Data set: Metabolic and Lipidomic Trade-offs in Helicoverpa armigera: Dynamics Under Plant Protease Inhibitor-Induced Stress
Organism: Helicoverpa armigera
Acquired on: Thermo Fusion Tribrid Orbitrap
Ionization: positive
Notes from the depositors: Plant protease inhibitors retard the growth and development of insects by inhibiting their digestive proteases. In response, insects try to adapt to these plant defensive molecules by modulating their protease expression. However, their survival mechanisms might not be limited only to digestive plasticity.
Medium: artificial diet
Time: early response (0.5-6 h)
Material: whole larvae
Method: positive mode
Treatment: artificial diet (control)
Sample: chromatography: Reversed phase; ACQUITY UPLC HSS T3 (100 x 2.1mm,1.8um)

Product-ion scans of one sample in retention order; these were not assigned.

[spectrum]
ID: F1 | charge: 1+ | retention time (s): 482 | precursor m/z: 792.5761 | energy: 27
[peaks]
mz[184.072]=999
mz[792.570]=68

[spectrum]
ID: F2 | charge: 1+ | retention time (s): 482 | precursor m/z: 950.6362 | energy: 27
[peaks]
mz[259.167]=999
mz[203.105]=40

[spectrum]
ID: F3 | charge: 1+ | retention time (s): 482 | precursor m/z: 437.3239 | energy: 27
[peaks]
mz[437.321]=999
mz[232.906]=16
mz[149.022]=15
mz[254.173]=9
mz[97.926]=8
mz[406.734]=8
mz[96.050]=8

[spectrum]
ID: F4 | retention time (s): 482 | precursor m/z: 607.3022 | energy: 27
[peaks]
mz[164.919]=999
mz[142.938]=131

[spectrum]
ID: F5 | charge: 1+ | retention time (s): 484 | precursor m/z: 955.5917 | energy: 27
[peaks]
mz[955.584]=999
mz[636.467]=62
mz[514.730]=37
mz[407.052]=36
mz[285.048]=32
mz[306.665]=32
mz[602.817]=32
mz[84.098]=32
mz[407.016]=32
mz[152.073]=31
mz[162.803]=28

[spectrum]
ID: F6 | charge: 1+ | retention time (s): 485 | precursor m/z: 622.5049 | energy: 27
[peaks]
mz[277.214]=999
mz[142.937]=886
mz[387.324]=683
mz[125.095]=679
mz[95.085]=667
mz[184.072]=607
mz[293.208]=587
mz[81.069]=539
mz[587.465]=524
mz[97.101]=512
mz[89.059]=479
mz[487.375]=468
mz[107.085]=459
mz[130.049]=445
mz[149.131]=442
mz[159.115]=378
mz[291.231]=368
mz[286.161]=361
mz[441.966]=356
mz[460.222]=346
mz[327.015]=337
mz[177.110]=337

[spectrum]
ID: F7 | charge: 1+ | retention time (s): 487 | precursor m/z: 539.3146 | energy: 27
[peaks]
mz[142.938]=999

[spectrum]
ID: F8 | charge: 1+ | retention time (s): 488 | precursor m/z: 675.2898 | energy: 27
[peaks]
mz[164.919]=999
mz[232.906]=786
mz[142.938]=176
mz[184.072]=65

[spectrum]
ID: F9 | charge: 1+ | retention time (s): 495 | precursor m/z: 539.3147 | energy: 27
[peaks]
mz[142.938]=999

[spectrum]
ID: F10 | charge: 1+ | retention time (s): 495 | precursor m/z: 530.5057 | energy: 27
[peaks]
mz[530.501]=999
mz[284.264]=48
mz[301.290]=42
mz[273.259]=39
mz[256.233]=35
mz[255.230]=34
mz[468.465]=30
mz[257.235]=27
mz[121.064]=27
mz[302.293]=26
mz[283.261]=24
mz[272.257]=23
mz[274.262]=22
mz[285.268]=20
mz[133.100]=17
mz[164.035]=16
mz[136.906]=14
mz[93.059]=14
mz[110.027]=13
mz[319.207]=13
mz[135.916]=12

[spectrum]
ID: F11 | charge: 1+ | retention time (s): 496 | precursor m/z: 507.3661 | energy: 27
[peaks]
mz[507.362]=999
mz[195.098]=55
mz[148.845]=30
mz[148.857]=26
mz[148.835]=24
mz[148.825]=22
mz[148.867]=20
mz[207.100]=19
mz[303.168]=17
mz[89.059]=17
mz[195.136]=15
mz[367.982]=15
mz[148.876]=14
mz[249.053]=14
mz[110.948]=14

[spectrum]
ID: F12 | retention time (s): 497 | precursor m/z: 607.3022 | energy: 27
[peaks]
mz[164.919]=999
mz[142.938]=154
mz[184.072]=30

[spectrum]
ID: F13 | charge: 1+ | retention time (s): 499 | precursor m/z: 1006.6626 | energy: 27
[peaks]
mz[635.245]=999
mz[487.193]=860
mz[415.172]=706
mz[471.232]=665
mz[653.257]=659
mz[321.131]=616
mz[599.318]=589
mz[377.194]=484
mz[691.309]=450
mz[563.225]=425
mz[525.246]=403
mz[469.182]=400
mz[543.256]=386
mz[731.411]=323
mz[527.297]=315
mz[711.445]=213
mz[709.319]=193
mz[581.309]=184
mz[747.371]=178
mz[486.277]=165
mz[718.710]=165
mz[980.442]=161

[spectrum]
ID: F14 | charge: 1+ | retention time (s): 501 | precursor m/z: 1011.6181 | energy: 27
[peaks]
mz[1011.611]=999
mz[749.502]=112
mz[659.673]=82
mz[408.443]=81
mz[408.409]=79
mz[718.760]=75
mz[448.913]=69
mz[99.126]=68
mz[240.795]=68
mz[382.940]=67
mz[257.016]=66
mz[715.697]=66
mz[98.937]=64
mz[369.397]=60

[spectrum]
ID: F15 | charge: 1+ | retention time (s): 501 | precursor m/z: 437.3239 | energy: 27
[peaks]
mz[437.321]=999
mz[119.113]=18
mz[219.011]=17
mz[203.247]=17
mz[175.043]=15
mz[99.939]=15

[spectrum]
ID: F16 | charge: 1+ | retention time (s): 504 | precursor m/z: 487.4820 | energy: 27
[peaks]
mz[487.479]=999
mz[257.265]=117
mz[258.268]=106
mz[257.236]=94
mz[256.234]=79
mz[256.261]=47
mz[258.239]=43
mz[259.271]=40
mz[255.230]=31

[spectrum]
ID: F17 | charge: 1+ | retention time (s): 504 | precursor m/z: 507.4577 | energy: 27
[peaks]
mz[507.454]=999
mz[257.265]=322
mz[256.262]=320
mz[195.098]=20
mz[89.059]=17
mz[409.848]=16
mz[76.974]=14
mz[179.790]=14
mz[207.100]=13
mz[137.078]=13
mz[215.118]=12

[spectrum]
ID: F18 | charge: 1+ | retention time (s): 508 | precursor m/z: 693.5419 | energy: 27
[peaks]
mz[510.425]=999
mz[184.072]=711
mz[634.417]=608
mz[130.049]=571
mz[216.921]=494
mz[186.925]=443
mz[507.578]=413
mz[195.199]=401
mz[476.860]=391
mz[475.682]=381
mz[539.645]=376
mz[115.027]=369
mz[113.081]=367
mz[209.945]=361
mz[144.088]=348
mz[115.991]=337
mz[407.090]=335

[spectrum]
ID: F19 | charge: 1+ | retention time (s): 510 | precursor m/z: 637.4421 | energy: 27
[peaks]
mz[357.199]=999
mz[637.437]=815
mz[257.111]=225
mz[217.080]=209
mz[325.209]=165
mz[355.183]=83
mz[339.188]=60
mz[343.220]=50

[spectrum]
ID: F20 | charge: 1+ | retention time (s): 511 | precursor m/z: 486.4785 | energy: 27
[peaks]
mz[486.476]=999
mz[229.234]=79
mz[257.265]=75
mz[284.265]=62
mz[256.234]=55
mz[228.231]=54
mz[285.268]=51
mz[258.268]=42
mz[256.262]=39
mz[257.237]=35
mz[230.237]=33
mz[255.230]=27
mz[283.261]=25

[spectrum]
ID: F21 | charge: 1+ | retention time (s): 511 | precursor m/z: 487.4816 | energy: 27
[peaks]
mz[487.478]=999
mz[229.234]=73
mz[285.268]=54
mz[258.268]=51
mz[257.265]=50
mz[257.236]=48
mz[230.237]=45
mz[256.234]=41
mz[284.265]=38
mz[228.231]=35
mz[286.270]=32
mz[256.261]=21
mz[258.239]=19
mz[259.271]=19
mz[231.240]=17
mz[283.261]=13
mz[255.230]=12

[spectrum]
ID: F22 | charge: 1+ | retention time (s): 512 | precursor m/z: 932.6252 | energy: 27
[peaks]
mz[259.167]=999
mz[203.105]=42

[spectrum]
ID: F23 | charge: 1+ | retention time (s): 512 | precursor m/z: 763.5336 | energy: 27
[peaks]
mz[763.528]=999
mz[184.072]=22
mz[406.742]=12
mz[747.799]=11
mz[474.155]=9
mz[139.988]=9
mz[89.059]=8
mz[493.190]=8

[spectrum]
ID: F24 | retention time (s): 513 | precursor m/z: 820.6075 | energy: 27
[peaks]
mz[184.072]=999
mz[637.476]=290
mz[761.470]=47
mz[86.096]=41
mz[820.607]=34

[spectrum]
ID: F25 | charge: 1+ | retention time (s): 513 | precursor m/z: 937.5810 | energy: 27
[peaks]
mz[937.573]=999
mz[473.240]=233
mz[417.179]=217
mz[528.300]=189
mz[472.238]=185
mz[416.175]=176
mz[529.302]=171
mz[415.172]=134
mz[565.229]=121
mz[677.355]=116
mz[530.305]=111
mz[474.244]=98
mz[418.180]=80
mz[471.234]=71
mz[566.232]=69
mz[527.298]=69
mz[621.292]=68
mz[734.419]=68
mz[620.290]=65
mz[583.238]=65
mz[584.239]=59
mz[639.305]=59

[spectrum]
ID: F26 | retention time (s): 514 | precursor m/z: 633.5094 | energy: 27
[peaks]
mz[133.100]=999
mz[134.104]=318
mz[147.080]=216
mz[148.083]=70
mz[91.054]=47
mz[149.095]=46
mz[153.090]=46
mz[319.188]=42
mz[320.191]=36

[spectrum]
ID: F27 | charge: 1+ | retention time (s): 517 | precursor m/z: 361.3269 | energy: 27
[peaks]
mz[361.324]=999
mz[117.073]=65
mz[191.123]=63
mz[110.872]=52

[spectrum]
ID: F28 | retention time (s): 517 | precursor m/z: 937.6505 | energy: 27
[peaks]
mz[416.175]=999
mz[529.303]=952
mz[473.241]=858
mz[417.178]=837
mz[528.300]=807
mz[472.238]=680
mz[415.172]=612
mz[530.306]=587
mz[565.230]=544
mz[734.420]=431
mz[583.240]=389
mz[474.244]=378
mz[677.353]=375
mz[621.292]=360
mz[566.232]=346
mz[678.357]=328
mz[418.181]=324
mz[471.234]=303
mz[622.295]=286
mz[582.237]=279
mz[564.227]=278
mz[527.297]=250

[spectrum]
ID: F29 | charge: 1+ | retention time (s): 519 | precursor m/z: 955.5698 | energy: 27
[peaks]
mz[955.563]=999
mz[751.515]=104
mz[407.120]=18
mz[445.775]=17
mz[869.081]=17
mz[627.914]=16
mz[407.084]=16
mz[324.838]=16
mz[460.225]=15
mz[632.269]=15
mz[485.811]=15
mz[244.134]=14
mz[407.230]=14
mz[523.269]=14
mz[120.079]=14
mz[580.857]=13
mz[321.339]=13
mz[228.015]=13
mz[409.122]=12

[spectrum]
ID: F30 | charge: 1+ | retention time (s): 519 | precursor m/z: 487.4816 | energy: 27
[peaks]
mz[487.478]=999
mz[285.267]=75
mz[229.234]=70
mz[230.237]=57
mz[284.265]=47
mz[257.265]=41
mz[258.268]=39
mz[286.270]=34
mz[257.236]=32
mz[228.231]=29
mz[256.233]=21
mz[201.203]=19
mz[231.239]=19
mz[258.239]=14
mz[313.299]=12
mz[283.261]=12
mz[259.270]=11
mz[200.199]=11
mz[256.261]=10
mz[312.296]=10
mz[314.301]=10
mz[255.230]=10

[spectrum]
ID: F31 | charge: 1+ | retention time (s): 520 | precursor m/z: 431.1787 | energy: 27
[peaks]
mz[431.176]=999
mz[431.246]=6
mz[431.106]=6
mz[431.230]=5

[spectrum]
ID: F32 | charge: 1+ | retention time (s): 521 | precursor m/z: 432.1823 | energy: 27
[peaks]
mz[432.179]=999
mz[432.249]=7
mz[432.110]=7
mz[432.124]=6

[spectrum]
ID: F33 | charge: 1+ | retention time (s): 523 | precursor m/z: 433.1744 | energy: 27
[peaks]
mz[433.176]=999
mz[433.106]=6

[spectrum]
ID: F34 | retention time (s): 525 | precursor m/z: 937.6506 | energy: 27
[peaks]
mz[529.303]=999
mz[416.176]=915
mz[473.240]=811
mz[472.237]=806
mz[417.179]=735
mz[528.299]=643
mz[565.230]=529
mz[530.304]=522
mz[415.172]=510
mz[566.233]=386
mz[734.421]=374
mz[621.294]=349
mz[527.297]=337
mz[582.238]=320
mz[677.355]=310
mz[583.240]=293
mz[418.182]=284
mz[678.355]=268
mz[622.294]=260
mz[584.243]=259
mz[733.419]=248
mz[564.227]=247

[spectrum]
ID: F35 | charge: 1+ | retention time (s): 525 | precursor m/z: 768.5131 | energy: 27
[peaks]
mz[431.176]=999

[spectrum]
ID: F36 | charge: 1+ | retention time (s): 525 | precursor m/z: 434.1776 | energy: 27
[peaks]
mz[434.176]=999
mz[148.839]=9
mz[148.850]=6
mz[148.861]=5

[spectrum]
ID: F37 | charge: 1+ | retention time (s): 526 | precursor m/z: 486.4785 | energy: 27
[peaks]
mz[486.476]=999
mz[201.203]=72
mz[200.200]=67
mz[313.299]=66
mz[312.296]=60
mz[229.234]=39
mz[257.265]=32
mz[284.265]=28
mz[285.268]=26
mz[202.206]=26
mz[256.234]=26
mz[228.231]=24
mz[258.268]=18
mz[256.262]=16
mz[311.292]=16
mz[230.237]=16
mz[257.237]=15
mz[255.230]=11
mz[283.261]=11

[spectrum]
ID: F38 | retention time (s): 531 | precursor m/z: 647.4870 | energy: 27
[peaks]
mz[184.072]=999
mz[647.481]=722
mz[335.217]=95
mz[391.243]=55

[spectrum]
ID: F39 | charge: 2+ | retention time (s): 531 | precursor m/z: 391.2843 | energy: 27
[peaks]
mz[149.022]=999
mz[167.033]=168

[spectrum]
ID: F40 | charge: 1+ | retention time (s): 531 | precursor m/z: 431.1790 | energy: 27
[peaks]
mz[431.176]=999
mz[431.106]=6
mz[431.246]=6
mz[431.230]=5

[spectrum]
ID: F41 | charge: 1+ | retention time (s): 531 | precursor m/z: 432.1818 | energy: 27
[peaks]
mz[432.179]=999
mz[432.109]=7
mz[432.248]=7
mz[432.123]=6

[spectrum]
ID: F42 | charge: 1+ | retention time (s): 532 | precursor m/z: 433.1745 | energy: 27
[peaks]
mz[433.176]=999
mz[167.069]=6

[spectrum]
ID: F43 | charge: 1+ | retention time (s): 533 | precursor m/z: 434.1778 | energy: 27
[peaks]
mz[434.176]=999
mz[167.069]=9
mz[109.101]=6
mz[430.738]=6
mz[248.013]=5

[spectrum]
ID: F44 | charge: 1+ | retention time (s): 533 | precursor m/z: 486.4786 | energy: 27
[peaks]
mz[486.475]=999
mz[201.203]=67
mz[200.199]=57
mz[313.299]=53
mz[312.296]=53
mz[257.265]=41
mz[229.234]=40
mz[284.264]=34
mz[256.234]=34
mz[228.230]=27
mz[257.237]=23
mz[285.267]=22
mz[258.269]=22
mz[256.262]=21
mz[202.206]=18
mz[255.230]=17
mz[311.292]=15
mz[230.238]=15
mz[283.261]=12

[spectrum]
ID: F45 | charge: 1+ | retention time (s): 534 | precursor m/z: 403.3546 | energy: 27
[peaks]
mz[403.352]=999
mz[89.059]=7

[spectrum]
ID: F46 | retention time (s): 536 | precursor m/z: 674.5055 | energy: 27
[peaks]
mz[674.500]=999
mz[184.072]=60
mz[337.233]=29
mz[335.217]=28
mz[336.220]=27
mz[338.236]=24
mz[392.246]=14
mz[391.243]=14
mz[375.248]=11
mz[319.221]=11
mz[394.263]=9
mz[376.251]=9
mz[322.240]=7
mz[185.075]=7
mz[228.231]=7
mz[378.266]=6
mz[320.225]=5
mz[393.258]=5

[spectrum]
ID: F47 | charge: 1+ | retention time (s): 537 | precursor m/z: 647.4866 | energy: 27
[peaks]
mz[647.481]=999
mz[184.072]=295
mz[335.217]=125
mz[391.243]=94
mz[488.444]=18
mz[206.189]=15
mz[313.272]=15

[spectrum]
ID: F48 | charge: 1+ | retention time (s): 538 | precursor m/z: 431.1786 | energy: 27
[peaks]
mz[431.176]=999
mz[431.106]=6
mz[431.246]=6

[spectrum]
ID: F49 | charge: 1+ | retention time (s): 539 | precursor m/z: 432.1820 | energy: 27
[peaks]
mz[432.179]=999
mz[432.109]=7
mz[432.248]=7
mz[432.234]=5
mz[432.123]=5

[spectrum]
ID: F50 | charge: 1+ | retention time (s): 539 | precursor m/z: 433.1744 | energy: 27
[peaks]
mz[433.176]=999
mz[167.069]=16
mz[85.101]=6
mz[149.022]=5

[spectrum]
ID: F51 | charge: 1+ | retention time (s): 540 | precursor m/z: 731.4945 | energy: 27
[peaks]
mz[731.489]=999
mz[451.251]=267
mz[590.480]=45
mz[184.072]=14
mz[673.495]=11
mz[714.463]=10
mz[680.398]=9
mz[434.225]=9
mz[527.196]=9
mz[458.474]=8
mz[129.065]=8
mz[231.028]=8
mz[277.214]=8
mz[271.039]=8

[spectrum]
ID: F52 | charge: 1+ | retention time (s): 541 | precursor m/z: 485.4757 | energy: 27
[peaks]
mz[485.472]=999
mz[200.199]=71
mz[312.296]=65
mz[228.231]=59
mz[257.265]=53
mz[284.264]=53
mz[229.234]=51
mz[256.262]=47
mz[201.203]=43
mz[256.234]=41
mz[255.230]=40
mz[283.261]=37
mz[311.292]=34
mz[133.100]=6

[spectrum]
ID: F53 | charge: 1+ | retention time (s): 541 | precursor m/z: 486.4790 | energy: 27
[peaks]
mz[486.475]=999
mz[201.203]=51
mz[229.234]=50
mz[313.299]=49
mz[200.200]=43
mz[312.296]=41
mz[257.265]=40
mz[256.234]=36
mz[228.231]=31
mz[284.264]=30
mz[256.261]=26
mz[258.268]=25
mz[285.268]=25
mz[257.237]=19
mz[202.206]=17
mz[230.236]=17
mz[255.230]=16
mz[283.261]=16
mz[311.292]=13
mz[133.100]=8

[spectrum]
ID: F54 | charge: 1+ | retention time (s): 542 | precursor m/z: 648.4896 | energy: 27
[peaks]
mz[648.485]=999
mz[184.072]=135
mz[335.217]=71
mz[336.220]=65
mz[392.247]=46
mz[391.242]=36
mz[185.075]=24
mz[337.271]=22
mz[548.399]=17
mz[241.194]=14
mz[489.445]=11
mz[259.203]=11
mz[613.476]=11
mz[335.253]=10
mz[333.238]=8
mz[121.100]=8
mz[175.146]=7
mz[158.885]=7
mz[369.138]=6
mz[314.274]=6
mz[142.940]=6
mz[127.008]=6

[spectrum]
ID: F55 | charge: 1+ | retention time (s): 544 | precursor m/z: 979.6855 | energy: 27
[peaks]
mz[979.677]=999
mz[683.444]=120
mz[667.449]=109
mz[669.465]=90
mz[148.839]=72
mz[148.851]=68
mz[148.830]=45
mz[148.861]=36
mz[148.870]=35
mz[108.852]=32
mz[639.455]=29
mz[604.572]=26
mz[418.446]=24
mz[775.429]=24
mz[94.912]=23
mz[144.916]=23
mz[246.966]=22
mz[296.726]=22
mz[641.457]=22
mz[514.672]=21
mz[105.007]=21

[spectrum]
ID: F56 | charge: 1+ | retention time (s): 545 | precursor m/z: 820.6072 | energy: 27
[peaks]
mz[184.072]=999
mz[637.476]=146
mz[820.604]=70
mz[761.466]=44
mz[86.096]=38

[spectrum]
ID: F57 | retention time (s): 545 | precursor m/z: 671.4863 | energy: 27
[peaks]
mz[671.481]=999
mz[333.201]=129
mz[335.217]=45
mz[184.072]=44
mz[389.227]=41
mz[339.287]=25
mz[391.243]=22
mz[618.512]=20
mz[340.290]=12
mz[613.439]=12
mz[357.198]=12
mz[375.249]=10
mz[408.244]=7
mz[337.271]=6
mz[95.085]=6
mz[293.304]=6
mz[319.221]=6
mz[636.514]=6
mz[130.143]=6
mz[144.961]=6
mz[501.522]=6
mz[563.363]=5

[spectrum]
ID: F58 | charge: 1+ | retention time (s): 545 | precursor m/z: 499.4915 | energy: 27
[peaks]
mz[499.488]=999
mz[257.265]=99
mz[270.249]=78
mz[256.261]=77
mz[269.246]=59
mz[226.949]=45
mz[242.246]=44
mz[243.250]=41
mz[284.264]=40
mz[158.963]=37
mz[283.261]=26
mz[90.976]=21
mz[270.276]=12
mz[271.280]=10
mz[256.233]=8
mz[255.230]=7
mz[407.692]=6
mz[258.849]=6
mz[84.917]=5

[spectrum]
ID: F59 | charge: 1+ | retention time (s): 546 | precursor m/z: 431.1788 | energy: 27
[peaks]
mz[431.176]=999
mz[158.963]=15
mz[90.976]=10
mz[226.950]=8

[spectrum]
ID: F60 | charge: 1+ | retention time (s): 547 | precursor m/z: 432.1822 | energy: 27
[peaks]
mz[432.179]=999
mz[173.498]=12

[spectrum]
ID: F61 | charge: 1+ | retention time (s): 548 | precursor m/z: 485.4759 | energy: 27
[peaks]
mz[485.472]=999
mz[200.199]=71
mz[312.295]=62
mz[228.231]=52
mz[257.265]=51
mz[201.203]=46
mz[256.261]=46
mz[284.264]=45
mz[229.234]=43
mz[256.233]=41
mz[255.230]=39
mz[283.261]=34
mz[311.292]=34
mz[133.100]=14

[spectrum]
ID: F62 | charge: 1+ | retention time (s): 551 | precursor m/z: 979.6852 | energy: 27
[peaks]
mz[979.677]=999
mz[639.454]=82
mz[683.445]=80
mz[667.449]=77
mz[669.464]=64
mz[108.852]=41
mz[238.267]=29
mz[406.357]=28
mz[569.383]=24
mz[508.677]=23
mz[251.849]=23

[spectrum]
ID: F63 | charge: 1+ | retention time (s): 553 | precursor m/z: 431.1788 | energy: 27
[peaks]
mz[431.175]=999
mz[158.963]=29
mz[226.950]=18
mz[90.976]=17
